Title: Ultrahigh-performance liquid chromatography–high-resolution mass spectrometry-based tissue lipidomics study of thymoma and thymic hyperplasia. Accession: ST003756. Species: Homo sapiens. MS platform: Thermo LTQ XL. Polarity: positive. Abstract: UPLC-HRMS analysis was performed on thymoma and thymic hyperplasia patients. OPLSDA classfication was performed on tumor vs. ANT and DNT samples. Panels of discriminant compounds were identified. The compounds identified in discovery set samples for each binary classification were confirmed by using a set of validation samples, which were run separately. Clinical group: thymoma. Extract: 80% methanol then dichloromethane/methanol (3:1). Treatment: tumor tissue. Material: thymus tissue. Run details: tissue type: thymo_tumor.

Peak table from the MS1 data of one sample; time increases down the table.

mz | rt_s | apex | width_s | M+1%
794.548 | 482 | 1.5e4 | 7 | -
794.696 | 482 | 1.4e4 | 10 | -
794.520 | 482 | 1.1e4 | 5 | -
817.588 | 482 | 9.5e3 | 6 | -
702.586 | 483 | 1.0e4 | 16 | -
795.561 | 483 | 9.4e3 | 13 | -
768.621 | 484 | 5.5e4 | 13 | 50
768.660 | 484 | 2.2e4 | 12 | 42
768.527 | 484 | 2.2e4 | 11 | 54
768.645 | 484 | 2.0e4 | 15 | -
198.654 | 484 | 1.2e4 | 14 | -
503.294 | 486 | 1.8e4 | 10 | 19
816.584 | 486 | 1.6e4 | 10 | -
794.494 | 486 | 1.0e4 | 12 | 52
795.582 | 487 | 2.6e4 | 8 | -
814.559 | 487 | 1.8e4 | 15 | 50
794.527 | 487 | 1.8e4 | 5 | 51
747.599 | 488 | 2.5e4 | 31 | 44
794.554 | 488 | 1.9e4 | 13 | 52
572.486 | 489 | 1.4e4 | 13 | 33
250.956 | 490 | 1.6e4 | 30 | -
600.518 | 490 | 9.9e3 | 12 | 39
794.651 | 491 | 2.4e4 | 17 | 54
772.550 | 492 | 1.5e4 | 12 | -
772.611 | 493 | 1.7e4 | 8 | -
810.669 | 494 | 1.1e4 | 8 | -
810.519 | 495 | 1.3e4 | 13 | -
724.456 | 495 | 1.0e4 | 6 | -
706.515 | 495 | 9.9e3 | 5 | -
810.541 | 496 | 1.0e4 | 11 | -
838.603 | 496 | 9.7e3 | 9 | -
792.553 | 497 | 6.9e4 | 17 | 56
594.580 | 497 | 5.2e4 | 15 | 39
860.613 | 497 | 5.2e4 | 14 | 57
775.593 | 497 | 2.9e4 | 14 | -
811.576 | 497 | 2.0e4 | 14 | -
772.620 | 497 | 1.9e4 | 9 | -
725.553 | 497 | 1.5e4 | 14 | -
772.559 | 497 | 1.4e4 | 11 | 50
196.863 | 498 | 2.3e4 | 12 | -
208.653 | 498 | 1.0e4 | 16 | -
358.367 | 498 | 9.4e3 | 20 | -
746.508 | 499 | 1.1e4 | 19 | -
202.653 | 499 | 9.7e3 | 16 | -
834.709 | 499 | 9.5e3 | 7 | -
762.541 | 500 | 2.5e4 | 15 | -
846.634 | 500 | 1.3e4 | 19 | 50
856.577 | 500 | 1.0e4 | 13 | -
780.588 | 501 | 7.7e4 | 18 | -
810.571 | 501 | 3.3e4 | 17 | -
837.635 | 501 | 2.3e4 | 10 | -
198.743 | 501 | 2.0e4 | 10 | -
834.662 | 501 | 1.5e4 | 14 | 51
814.610 | 501 | 1.3e4 | 11 | -
269.284 | 501 | 1.3e4 | 10 | -
724.484 | 501 | 1.2e4 | 10 | -
725.506 | 501 | 1.2e4 | 16 | -
836.645 | 501 | 1.2e4 | 20 | -
268.300 | 502 | 8.3e4 | 12 | -
607.380 | 502 | 1.8e4 | 7 | 63
839.623 | 502 | 1.5e4 | 18 | -
810.660 | 502 | 1.4e4 | 13 | -
836.583 | 502 | 1.1e4 | 19 | -
680.458 | 503 | 5.6e4 | 13 | -
311.330 | 503 | 2.9e4 | 13 | 17
198.740 | 503 | 1.8e4 | 12 | -
834.548 | 503 | 1.6e4 | 17 | -
618.079 | 503 | 9.2e3 | 14 | -
273.493 | 504 | 1.9e4 | 12 | -
807.616 | 504 | 1.7e4 | 18 | -
763.544 | 504 | 1.5e4 | 14 | -
809.587 | 504 | 1.3e4 | 15 | -
811.633 | 504 | 1.3e4 | 17 | -
781.591 | 505 | 3.6e4 | 16 | 27
604.580 | 505 | 2.1e4 | 11 | 35
608.374 | 505 | 1.8e4 | 6 | -
773.607 | 505 | 1.7e4 | 9 | -
794.939 | 505 | 1.3e4 | 6 | -
429.225 | 505 | 1.2e4 | 12 | -
269.303 | 505 | 1.2e4 | 13 | -
152.443 | 505 | 6.5e4 | 8 | -
764.572 | 505 | 3.9e4 | 16 | 63
196.863 | 505 | 3.0e4 | 7 | -
607.371 | 505 | 2.3e4 | 11 | -
149.216 | 505 | 1.6e4 | 7 | -
709.481 | 505 | 1.5e4 | 8 | -
170.122 | 505 | 1.1e4 | 13 | -
152.331 | 506 | 7.0e4 | 8 | -
495.229 | 506 | 1.9e4 | 9 | 43
551.294 | 506 | 1.8e4 | 12 | -
149.328 | 506 | 1.5e4 | 8 | -
680.411 | 506 | 1.4e4 | 12 | -
152.553 | 506 | 1.2e4 | 8 | -
800.616 | 506 | 1.2e4 | 8 | -
495.244 | 506 | 1.1e4 | 9 | -
680.557 | 506 | 1.1e4 | 9 | -
177.130 | 506 | 1.0e4 | 17 | -
522.595 | 506 | 9.8e3 | 24 | -
778.573 | 506 | 9.5e3 | 8 | 63
665.459 | 507 | 4.5e4 | 15 | 21
